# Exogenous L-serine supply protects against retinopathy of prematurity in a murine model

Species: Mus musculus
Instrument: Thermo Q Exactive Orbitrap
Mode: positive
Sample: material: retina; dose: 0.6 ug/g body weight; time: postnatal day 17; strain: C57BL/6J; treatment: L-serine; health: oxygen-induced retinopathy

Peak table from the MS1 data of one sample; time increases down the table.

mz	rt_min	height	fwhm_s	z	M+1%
98.0061	6.04	2.6e4	23	-	-
332.0227	6.04	2.5e4	18	-	-
84.6826	6.04	2.3e4	17	-	-
347.2413	6.04	2.3e4	59	-	-
133.9987	6.06	1.1e5	18	-	-
134.0554	6.06	1.1e5	15	-	-
88.0371	6.06	7.0e4	15	-	-
109.0509	6.06	3.7e4	19	-	-
178.0712	6.06	3.2e4	15	-	-
84.6827	6.06	3.2e4	19	-	-
285.2968	6.06	2.9e4	37	-	-
221.8494	6.06	2.8e4	21	-	-
266.8861	6.06	2.7e4	10	-	-
269.3278	6.06	2.7e4	11	-	-
69.0340	6.06	2.2e4	14	-	-
100.6473	6.06	2.2e4	13	-	-
462.1578	6.06	2.1e4	23	-	-
88.0072	6.09	8.7e4	23	-	-
109.0318	6.09	3.6e4	12	-	-
212.0035	6.09	3.6e4	25	-	-
78.3588	6.09	3.5e4	20	-	-
144.1015	6.09	3.1e4	19	-	-
111.0553	6.11	1.4e5	45	-	-
370.1165	6.11	2.6e4	14	-	-
85.0288	6.13	1.0e5	19	-	-
257.2657	6.13	5.7e4	246	-	-
330.0246	6.13	4.8e4	21	-	-
271.1104	6.13	4.2e4	19	-	-
209.1012	6.13	3.6e4	24	-	-
290.0846	6.13	2.7e4	15	-	-
101.0347	6.13	2.6e4	10	-	-
188.0367	6.15	1.1e5	113	-	-
237.9102	6.15	1.0e5	111	-	-
435.1643	6.15	7.8e4	21	1	24
211.9955	6.15	7.0e4	20	-	-
91.0294	6.15	6.4e4	300	-	-
298.1136	6.15	5.1e4	17	-	-
234.9172	6.15	3.3e4	111	-	-
166.0241	6.15	2.3e4	105	-	-
353.8425	6.15	2.2e4	11	-	-
94.0402	6.15	2.2e4	24	-	-
219.8984	6.15	2.2e4	21	-	-
302.1950	6.17	9.6e4	28	1	24
187.0958	6.17	6.8e4	20	-	-
93.0450	6.17	5.4e4	21	-	-
144.9498	6.17	4.8e4	33	-	-
192.8872	6.17	3.9e4	92	-	-
194.8853	6.17	3.4e4	47	-	-
324.8445	6.17	3.2e4	38	-	-
122.0963	6.17	3.2e4	127	-	-
242.0061	6.17	3.1e4	18	-	-
303.2155	6.17	2.7e4	33	-	-
69.8930	6.17	2.1e4	23	-	-
220.0243	6.19	3.1e4	16	-	-
227.9694	6.19	3.1e4	18	-	-
198.0423	6.21	5.9e4	20	-	-
197.1277	6.21	4.4e4	20	-	-
190.0137	6.21	4.0e4	19	-	-
118.0661	6.21	3.6e4	43	-	-
180.0319	6.23	1.2e5	19	-	-
168.0319	6.23	4.2e4	19	-	-
126.0218	6.25	1.2e5	19	-	-
213.0476	6.25	2.2e4	19	-	-
192.0140	6.29	2.2e5	19	-	-
209.0405	6.29	1.6e5	20	-	-
103.9554	6.29	1.5e5	18	-	-
172.0961	6.29	5.9e4	64	-	-
195.0241	6.29	2.7e4	21	-	-
105.9535	6.31	6.6e4	65	-	-
145.0134	6.31	4.5e4	41	-	-
148.0421	6.31	3.4e4	19	-	-
245.1488	6.31	2.2e4	18	-	-
178.0526	6.34	4.5e4	23	-	-
304.2105	6.34	2.6e4	30	-	-
257.1121	6.36	4.2e4	19	-	-
333.1467	6.36	2.2e4	18	-	-
229.1537	6.38	6.4e4	28	1	13
174.1119	6.38	2.7e4	24	-	-
124.0755	6.38	2.4e4	24	-	-
324.0904	6.40	3.6e4	15	-	-
156.1014	6.40	3.1e4	31	-	-
220.0570	6.42	9.8e4	16	1	8
120.0555	6.44	2.1e4	16	-	-
268.1805	6.44	2.1e4	10	-	-
182.0474	6.47	5.4e4	30	-	-
145.0140	6.47	3.8e4	10	-	-
134.0710	6.49	2.4e4	23	-	-
276.1253	6.51	7.3e4	33	-	-
461.2092	6.51	3.9e4	21	-	-
215.0477	6.51	2.6e4	21	-	-
260.0709	6.51	2.1e4	21	-	-
193.0634	6.51	2.1e4	26	-	-
130.1315	6.53	1.7e5	8	-	-
136.0321	6.53	1.4e5	12	-	-
130.1864	6.53	9.1e4	12	-	-
203.1099	6.53	5.2e4	24	-	-
221.1142	6.53	4.2e4	24	-	-
231.0536	6.53	3.3e4	30	-	-
222.1239	6.53	3.0e4	24	-	-
243.0830	6.53	2.7e4	24	-	-
